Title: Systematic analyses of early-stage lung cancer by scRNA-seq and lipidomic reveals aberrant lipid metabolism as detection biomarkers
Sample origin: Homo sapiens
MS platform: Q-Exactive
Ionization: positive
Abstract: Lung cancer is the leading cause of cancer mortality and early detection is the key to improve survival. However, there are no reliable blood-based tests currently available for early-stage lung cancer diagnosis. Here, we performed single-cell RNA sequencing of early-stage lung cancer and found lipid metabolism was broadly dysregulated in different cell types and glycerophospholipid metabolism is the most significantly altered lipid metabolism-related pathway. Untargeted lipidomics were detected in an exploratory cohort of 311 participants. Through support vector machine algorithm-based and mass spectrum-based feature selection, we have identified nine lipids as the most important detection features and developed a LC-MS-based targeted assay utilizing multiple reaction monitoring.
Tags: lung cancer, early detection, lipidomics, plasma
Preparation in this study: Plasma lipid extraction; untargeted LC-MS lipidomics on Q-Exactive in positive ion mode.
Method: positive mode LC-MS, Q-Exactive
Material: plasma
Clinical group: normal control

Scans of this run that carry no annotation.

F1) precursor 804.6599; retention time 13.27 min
picco 184.074 int. 1000; picco 86.097 int. 165; picco 746.608 int. 115; picco 125.000 int. 80; picco 185.077 int. 60

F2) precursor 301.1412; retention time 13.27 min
picco 301.142 int. 1000; picco 106.066 int. 197; picco 91.933 int. 175; picco 102.092 int. 42; picco 244.760 int. 40; picco 189.807 int. 38; picco 128.155 int. 35; picco 103.035 int. 33

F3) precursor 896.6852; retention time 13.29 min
picco 184.074 int. 1000; picco 86.097 int. 166; picco 838.633 int. 144; picco 125.000 int. 98; picco 839.636 int. 55; picco 185.077 int. 40

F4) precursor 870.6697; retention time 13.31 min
picco 184.074 int. 1000; picco 812.618 int. 162; picco 86.097 int. 150; picco 125.000 int. 82; picco 813.621 int. 56

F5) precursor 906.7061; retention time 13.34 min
picco 184.074 int. 1000; picco 86.097 int. 164; picco 848.655 int. 140; picco 125.000 int. 118; picco 849.662 int. 52

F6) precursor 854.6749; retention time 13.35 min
picco 184.074 int. 1000; picco 86.097 int. 176; picco 796.623 int. 142; picco 125.000 int. 85; picco 797.627 int. 56

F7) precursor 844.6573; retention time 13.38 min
picco 184.074 int. 1000; picco 86.097 int. 169; picco 786.602 int. 136; picco 125.000 int. 74; picco 787.605 int. 45

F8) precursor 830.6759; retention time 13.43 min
picco 184.074 int. 1000; picco 86.097 int. 157; picco 772.624 int. 127; picco 125.000 int. 87; picco 773.627 int. 50; picco 185.077 int. 44

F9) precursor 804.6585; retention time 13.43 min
picco 184.074 int. 1000; picco 86.097 int. 180; picco 746.607 int. 144; picco 125.000 int. 72; picco 747.611 int. 46; picco 185.077 int. 44

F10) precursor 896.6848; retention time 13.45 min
picco 184.074 int. 1000; picco 86.097 int. 168; picco 838.633 int. 150; picco 125.000 int. 90; picco 839.637 int. 58

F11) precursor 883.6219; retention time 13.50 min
picco 184.074 int. 1000; picco 86.097 int. 184; picco 125.000 int. 101; picco 185.078 int. 42

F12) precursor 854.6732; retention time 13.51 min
picco 184.074 int. 1000; picco 86.097 int. 159; picco 796.622 int. 136; picco 125.000 int. 78; picco 797.629 int. 42

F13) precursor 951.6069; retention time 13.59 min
picco 184.074 int. 1000; picco 86.097 int. 180; picco 125.000 int. 114; picco 185.078 int. 50; picco 951.611 int. 47

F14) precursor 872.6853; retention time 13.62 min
picco 184.074 int. 1000; picco 86.097 int. 163; picco 814.633 int. 146; picco 125.000 int. 91; picco 185.077 int. 44; picco 815.637 int. 43

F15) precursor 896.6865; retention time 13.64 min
picco 184.074 int. 1000; picco 86.097 int. 206; picco 838.631 int. 144; picco 125.000 int. 98; picco 146.982 int. 59; picco 839.632 int. 50; picco 185.077 int. 44

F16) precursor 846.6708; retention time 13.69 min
picco 184.074 int. 1000; picco 86.097 int. 178; picco 788.618 int. 137; picco 125.000 int. 89; picco 185.078 int. 44; picco 789.623 int. 44; picco 59.061 int. 41

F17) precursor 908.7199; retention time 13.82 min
picco 184.074 int. 1000; picco 86.097 int. 176; picco 850.672 int. 142; picco 125.000 int. 103; picco 851.675 int. 79; picco 91.930 int. 57

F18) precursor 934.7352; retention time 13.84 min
picco 184.074 int. 1000; picco 86.097 int. 190; picco 876.685 int. 127; picco 125.000 int. 112; picco 877.686 int. 60; picco 917.591 int. 44

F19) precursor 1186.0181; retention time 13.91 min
picco 617.513 int. 1000; picco 591.497 int. 430; picco 618.516 int. 248; picco 592.500 int. 98

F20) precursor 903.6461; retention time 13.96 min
picco 184.074 int. 1000; picco 835.669 int. 469; picco 86.097 int. 356; picco 652.601 int. 337; picco 836.671 int. 157; picco 146.982 int. 152; picco 653.605 int. 128; picco 125.000 int. 113; picco 776.596 int. 98; picco 91.930 int. 65; picco 185.078 int. 54; picco 71.074 int. 41

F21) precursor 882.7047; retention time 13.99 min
picco 184.074 int. 1000; picco 86.097 int. 176; picco 824.654 int. 145; picco 125.000 int. 97; picco 825.658 int. 55

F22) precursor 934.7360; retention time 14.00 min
picco 184.074 int. 1000; picco 86.097 int. 185; picco 876.686 int. 163; picco 125.000 int. 98; picco 877.685 int. 64; picco 917.584 int. 49

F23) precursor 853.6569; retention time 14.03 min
picco 184.074 int. 1000; picco 86.097 int. 183; picco 125.000 int. 115; picco 185.077 int. 62

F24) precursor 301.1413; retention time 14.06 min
picco 301.142 int. 1000; picco 91.933 int. 339; picco 106.066 int. 225; picco 102.092 int. 49; picco 80.076 int. 38; picco 297.905 int. 36; picco 158.050 int. 35; picco 158.968 int. 31

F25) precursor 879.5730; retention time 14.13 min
picco 184.074 int. 1000; picco 86.097 int. 218; picco 125.000 int. 108; picco 185.077 int. 92; picco 810.656 int. 42; picco 146.982 int. 41

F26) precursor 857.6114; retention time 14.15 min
picco 184.074 int. 1000; picco 86.097 int. 197; picco 125.000 int. 112; picco 185.077 int. 72; picco 363.251 int. 71; picco 821.541 int. 60; picco 91.933 int. 52; picco 385.347 int. 51; picco 317.211 int. 49; picco 60.082 int. 43; picco 95.086 int. 40

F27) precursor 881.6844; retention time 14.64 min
picco 184.074 int. 1000; picco 86.097 int. 183; picco 125.000 int. 108; picco 185.077 int. 50

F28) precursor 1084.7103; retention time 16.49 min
picco 90.977 int. 1000; picco 226.952 int. 625; picco 158.964 int. 439; picco 228.105 int. 123; picco 880.744 int. 75; picco 184.101 int. 71; picco 91.932 int. 42

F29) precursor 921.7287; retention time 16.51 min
picco 88.113 int. 1000; picco 921.721 int. 294; picco 89.116 int. 176; picco 853.723 int. 67
